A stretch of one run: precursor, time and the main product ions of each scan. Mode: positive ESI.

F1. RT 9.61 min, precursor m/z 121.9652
Mz = [121.965, 107.074, 103.953];
rel = [100, 6, 5];

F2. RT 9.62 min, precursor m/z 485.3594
Mz = [485.358, 265.250, 201.184, 133.024, 283.261, 266.258, 227.209, 183.172, 482.556, 482.335, 482.256, 440.354, 128.144, 183.144, 283.172, 97.097, 153.124, 177.167, 213.182, 85.102, 313.273, 483.197, 129.089, 149.122, 152.152, 283.301, 439.414, 133.001];
rel = [100, 50, 31, 28, 20, 18, 11, 10, 9, 8, 8, 8, 7, 7, 7, 6, 6, 6, 6, 6, 6, 6, 5, 5, 5, 5, 5, 5];

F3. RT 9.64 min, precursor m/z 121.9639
Mz = [121.965, 103.956];
rel = [100, 11];

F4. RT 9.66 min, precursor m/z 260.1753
Mz = [175.062, 176.066, 188.071, 147.065, 200.110, 148.067, 189.070, 143.031, 175.039, 186.052, 174.051, 219.008, 258.284, 159.063];
rel = [100, 37, 33, 18, 12, 11, 10, 10, 10, 9, 9, 8, 8, 6];

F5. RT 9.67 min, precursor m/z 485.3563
Mz = [485.353, 119.010, 104.990, 420.436, 317.154, 483.406, 260.164, 188.099, 283.166, 482.358, 177.107, 217.160, 189.129];
rel = [100, 20, 11, 9, 8, 8, 7, 7, 7, 7, 6, 6, 5];

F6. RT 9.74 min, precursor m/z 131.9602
Mz = [121.965, 131.957, 130.159, 86.099, 121.936];
rel = [100, 16, 10, 10, 9];

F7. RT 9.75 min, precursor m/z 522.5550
Mz = [522.561, 479.327, 520.581, 283.256, 177.110, 517.455, 519.349, 243.816, 270.272, 520.330, 464.804, 284.291, 312.143, 465.261, 253.288, 228.198, 256.253, 481.342, 227.198, 385.254, 458.299, 317.205, 502.745, 252.264];
rel = [100, 33, 22, 11, 11, 10, 10, 10, 9, 9, 8, 8, 8, 8, 8, 7, 7, 7, 6, 6, 6, 6, 5, 5];

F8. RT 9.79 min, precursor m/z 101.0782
Mz = [101.070, 100.079];
rel = [100, 6];

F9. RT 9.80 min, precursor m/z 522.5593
Mz = [522.565, 479.323, 520.595, 270.282, 480.330, 507.421, 209.183, 520.175, 519.526, 229.234, 465.237, 520.319, 311.149, 165.087, 177.095, 271.283, 483.973, 176.133, 519.330, 208.199, 517.868, 520.831, 283.256];
rel = [100, 35, 17, 15, 13, 13, 11, 10, 9, 8, 8, 8, 8, 8, 8, 7, 7, 7, 6, 6, 6, 6, 5];

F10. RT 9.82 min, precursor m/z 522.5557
Mz = [522.561, 479.317, 87.056, 520.580, 520.544, 224.187, 284.303, 252.269, 463.258, 479.269, 503.322, 452.232, 497.337, 255.174, 270.309, 343.203, 133.080, 259.093, 480.329, 124.074, 270.283, 271.280, 326.340, 509.932, 520.498, 258.244];
rel = [100, 15, 14, 14, 8, 6, 6, 6, 5, 5, 5, 5, 5, 5, 5, 5, 5, 5, 5, 4, 4, 4, 4, 3, 3, 3];

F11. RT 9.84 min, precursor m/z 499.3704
Mz = [499.375, 133.025, 457.355, 357.093, 496.821, 497.276, 227.960, 482.372, 264.241, 271.315, 479.260, 481.419, 134.027, 254.049, 408.447, 241.101, 458.352, 411.285];
rel = [100, 18, 9, 8, 8, 8, 8, 8, 7, 7, 7, 7, 7, 6, 6, 6, 5, 5];

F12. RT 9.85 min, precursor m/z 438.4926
Mz = [98.984, 100.990, 121.109, 80.974, 436.387, 175.100, 137.093, 271.325, 98.963, 144.087, 436.448];
rel = [100, 14, 7, 7, 6, 6, 5, 5, 4, 4, 4];

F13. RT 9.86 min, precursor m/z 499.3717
Mz = [499.375, 133.021, 411.330, 256.253, 312.247, 457.348, 129.068, 87.046, 497.310, 411.285, 415.228, 496.334, 497.404, 88.049, 408.455, 377.175, 496.505, 240.237, 268.262, 303.143, 458.352, 88.108, 496.293];
rel = [100, 40, 10, 7, 7, 6, 5, 5, 5, 5, 4, 4, 4, 4, 3, 3, 3, 3, 3, 3, 3, 2, 2];

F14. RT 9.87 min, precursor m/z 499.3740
Mz = [499.370, 133.024, 457.345, 411.304, 134.025, 496.841, 458.331, 203.129, 497.251, 473.345, 497.401, 486.327, 370.063, 458.361, 197.077, 496.579];
rel = [100, 42, 10, 6, 5, 4, 3, 3, 3, 3, 3, 3, 2, 2, 2, 2];

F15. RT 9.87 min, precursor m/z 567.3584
Mz = [499.370, 567.361, 564.335, 564.527, 500.381, 565.572, 411.324, 546.524, 314.138, 547.524, 505.297, 200.119, 319.191, 134.014, 565.374, 135.114, 175.061, 502.405, 159.825, 188.059, 553.533, 565.334, 313.323, 291.225, 298.278, 133.018, 286.183, 500.304];
rel = [100, 26, 17, 17, 17, 16, 15, 14, 11, 9, 9, 9, 9, 8, 8, 7, 7, 7, 7, 7, 7, 7, 6, 6, 6, 5, 5, 5];

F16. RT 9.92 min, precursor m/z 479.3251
Mz = [479.322, 254.045, 311.148, 476.279, 393.298, 98.985, 340.944, 267.139, 133.099, 303.134, 307.263, 435.365, 477.262, 460.366, 477.391];
rel = [100, 11, 9, 9, 8, 8, 8, 7, 7, 5, 5, 5, 4, 4, 4];

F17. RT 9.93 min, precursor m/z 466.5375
Mz = [466.537, 162.998, 123.117, 235.084, 239.149, 297.095, 396.423, 451.331, 409.388, 327.205, 184.890, 423.337];
rel = [100, 10, 8, 7, 7, 7, 6, 6, 5, 4, 4, 4];

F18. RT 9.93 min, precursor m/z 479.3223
Mz = [479.328, 477.303, 124.940, 311.151, 435.366, 267.165, 161.118, 240.966, 127.018, 219.178, 269.174, 300.203, 226.858, 476.291, 460.247, 476.417];
rel = [100, 8, 7, 7, 7, 6, 6, 5, 4, 4, 4, 4, 4, 4, 4, 3];

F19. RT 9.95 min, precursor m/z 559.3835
Mz = [559.378, 515.323, 126.064, 87.047, 124.089, 556.448, 226.052, 490.443, 557.528, 195.039, 311.272, 158.961, 161.105, 557.451, 556.371, 500.387, 311.293, 457.303, 283.271, 499.390, 537.337, 541.535, 174.055, 450.399, 557.333, 312.298, 316.168, 556.486];
rel = [100, 10, 8, 7, 7, 7, 7, 6, 6, 6, 6, 5, 5, 5, 5, 5, 4, 4, 4, 4, 4, 4, 4, 4, 4, 3, 3, 3];

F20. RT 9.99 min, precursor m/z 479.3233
Mz = [479.323, 98.983, 389.728, 477.312, 124.935, 312.137, 275.045, 374.389, 283.158, 311.130, 476.401, 476.310];
rel = [100, 11, 6, 5, 5, 5, 4, 4, 4, 4, 4, 3];

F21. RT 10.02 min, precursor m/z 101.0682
Mz = [101.071, 100.075];
rel = [100, 11];

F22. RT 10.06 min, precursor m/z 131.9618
Mz = [121.965, 86.095, 131.960, 98.947];
rel = [100, 15, 10, 6];

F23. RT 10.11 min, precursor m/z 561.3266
Mz = [559.382, 561.322, 559.525, 335.177, 145.106, 90.977, 165.088, 124.077, 559.586, 558.455, 184.934, 367.256, 470.315, 310.307, 457.288, 540.391, 228.126, 298.278, 334.342, 353.996, 436.988, 519.251, 559.267, 223.080, 270.080, 526.562, 411.271, 546.533];
rel = [100, 71, 11, 9, 8, 7, 7, 6, 6, 5, 5, 5, 5, 5, 5, 4, 4, 4, 4, 4, 4, 4, 4, 4, 4, 4, 4, 3];

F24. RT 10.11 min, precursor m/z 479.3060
Mz = [311.134, 98.985, 124.943, 434.063, 243.942, 223.215, 361.128, 238.234, 257.305, 413.342, 271.251, 268.168, 459.282, 207.100, 391.118, 124.922];
rel = [100, 76, 63, 60, 54, 44, 44, 40, 40, 40, 38, 35, 35, 30, 30, 25];

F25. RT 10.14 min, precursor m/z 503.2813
Mz = [503.285, 501.376, 457.276, 501.303, 233.023, 445.433, 500.416, 500.517, 242.278, 161.069, 341.214, 328.655, 220.132, 349.288, 245.039, 459.217, 440.504];
rel = [100, 19, 19, 13, 10, 9, 8, 8, 7, 7, 7, 7, 6, 6, 5, 5, 5];

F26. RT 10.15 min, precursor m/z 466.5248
Mz = [90.979, 450.355, 268.301, 373.082, 427.302, 301.007, 464.531, 81.069, 268.940, 353.154, 404.229];
rel = [100, 73, 70, 68, 68, 62, 57, 51, 51, 49, 43];

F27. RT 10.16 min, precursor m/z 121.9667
Mz = [121.964, 80.050];
rel = [100, 3];

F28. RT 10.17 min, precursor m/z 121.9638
Mz = [121.965, 107.072, 106.065, 103.953, 82.937, 92.933];
rel = [100, 3, 3, 2, 2, 2];

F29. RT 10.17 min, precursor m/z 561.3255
Mz = [561.328, 559.384, 559.520, 457.274, 515.314, 515.350, 519.283, 351.085, 558.102, 558.596, 559.292, 83.085, 215.174, 137.138, 375.373, 126.069, 243.281, 265.265, 369.225, 344.054, 368.345, 457.397, 522.523, 281.292, 258.936, 435.180, 546.533, 504.416];
rel = [100, 84, 21, 12, 10, 8, 7, 7, 6, 6, 6, 6, 6, 5, 5, 5, 5, 4, 4, 4, 4, 4, 4, 4, 4, 4, 4, 3];

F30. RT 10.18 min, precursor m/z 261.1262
Mz = [261.130, 175.060, 188.073, 176.061, 217.106, 244.118, 192.122, 162.050, 158.057, 133.011, 190.888];
rel = [100, 38, 16, 12, 9, 9, 8, 8, 7, 7, 6];

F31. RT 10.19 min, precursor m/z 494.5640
Mz = [494.570, 188.043, 270.314, 311.054, 444.987, 492.549, 435.347, 425.047, 453.337, 187.036, 344.827, 299.050, 491.284];
rel = [100, 12, 12, 9, 9, 9, 8, 8, 8, 7, 7, 6, 6];

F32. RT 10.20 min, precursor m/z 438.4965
Mz = [98.983, 207.135, 418.033, 116.992, 177.105, 225.157, 378.116, 235.195, 125.026, 79.051, 143.116, 216.220, 348.248, 423.245, 90.976];
rel = [100, 19, 19, 18, 16, 16, 16, 14, 13, 13, 12, 11, 11, 11, 11];

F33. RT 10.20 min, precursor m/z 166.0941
Mz = [166.097, 124.086, 125.077, 148.092, 138.104, 107.058];
rel = [100, 82, 13, 7, 5, 4];

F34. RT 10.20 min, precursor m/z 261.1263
Mz = [175.063, 147.067, 206.116, 176.075, 148.072, 174.050, 258.151];
rel = [100, 24, 21, 19, 17, 17, 15];

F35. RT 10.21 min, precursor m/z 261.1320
Mz = [261.131, 175.062, 118.064, 221.153, 174.047, 132.083, 162.054, 258.318];
rel = [100, 37, 8, 8, 8, 7, 6, 5];

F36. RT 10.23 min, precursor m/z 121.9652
Mz = [121.965, 122.070, 122.098];
rel = [100, 4, 3];

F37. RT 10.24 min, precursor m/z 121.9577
Mz = [121.965, 122.092, 122.072];
rel = [100, 7, 4];

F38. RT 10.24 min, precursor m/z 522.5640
Mz = [522.561, 479.322, 520.573, 520.531, 483.013, 133.078, 273.138, 520.401, 274.281, 284.295, 502.376, 480.976, 299.185, 519.434, 297.303];
rel = [100, 21, 18, 10, 9, 9, 9, 7, 7, 6, 6, 5, 5, 5, 4];

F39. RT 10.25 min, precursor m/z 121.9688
Mz = [103.954];
rel = [100];

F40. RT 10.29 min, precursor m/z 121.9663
Mz = [121.965, 122.096, 121.074];
rel = [100, 5, 4];

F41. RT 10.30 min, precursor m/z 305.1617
Mz = [91.054, 202.055, 190.020, 255.901, 168.035, 197.152, 222.975, 212.234];
rel = [100, 90, 80, 78, 76, 68, 61, 51];

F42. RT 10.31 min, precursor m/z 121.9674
Mz = [121.965, 95.059];
rel = [100, 3];

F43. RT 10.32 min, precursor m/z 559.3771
Mz = [559.384, 515.317, 312.291, 144.106, 132.102, 99.115, 168.038, 557.558, 413.402, 229.022, 203.122, 351.197, 235.166, 315.093, 457.290, 556.903, 511.403, 556.362, 556.397, 305.043];
rel = [100, 39, 22, 21, 19, 19, 19, 19, 18, 18, 17, 16, 14, 13, 13, 13, 13, 13, 12, 10];

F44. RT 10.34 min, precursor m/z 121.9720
Mz = [82.070];
rel = [100];

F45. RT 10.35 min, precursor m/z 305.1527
Mz = [91.057, 97.101, 97.083, 95.083, 213.246];
rel = [100, 87, 77, 65, 60];

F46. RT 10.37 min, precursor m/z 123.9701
Mz = [107.058];
rel = [100];

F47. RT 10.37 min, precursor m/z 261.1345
Mz = [175.064, 238.002, 176.065, 206.138, 258.147, 240.998];
rel = [100, 40, 38, 35, 29, 25];

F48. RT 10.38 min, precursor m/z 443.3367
Mz = [443.342, 399.232, 440.520, 441.324, 400.991, 297.189, 337.001, 423.448, 295.189, 341.183, 199.850, 87.044, 237.071, 343.169, 441.374];
rel = [100, 83, 55, 43, 42, 35, 34, 34, 31, 30, 29, 26, 25, 23, 21];

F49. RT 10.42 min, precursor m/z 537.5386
Mz = [282.278, 537.539, 283.276, 281.296, 299.305, 311.288, 311.253, 121.100, 279.709, 235.122, 159.116, 517.540, 283.092, 219.098, 310.317, 277.266, 378.112, 476.298, 519.526, 502.488];
rel = [100, 63, 39, 33, 26, 9, 8, 7, 7, 6, 6, 6, 6, 6, 6, 5, 5, 5, 5, 4];

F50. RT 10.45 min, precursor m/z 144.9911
Mz = [121.965, 131.961, 123.964];
rel = [100, 13, 3];

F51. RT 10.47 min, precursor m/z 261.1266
Mz = [261.129, 175.060, 178.134, 125.030, 190.076, 124.086, 134.125, 87.974, 110.083, 188.072, 147.067];
rel = [100, 15, 12, 11, 11, 8, 8, 7, 7, 7, 6];

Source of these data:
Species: Homo sapiens
Acquired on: maXis
Preparation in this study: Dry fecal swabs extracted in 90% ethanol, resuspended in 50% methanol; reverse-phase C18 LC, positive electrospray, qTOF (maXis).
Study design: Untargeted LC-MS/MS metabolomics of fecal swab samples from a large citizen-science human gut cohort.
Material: feces
Clinical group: unhealthy (not otherwise specified)
Extract: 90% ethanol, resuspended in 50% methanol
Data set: AmericanGut3K dataset
Keywords: Fecal
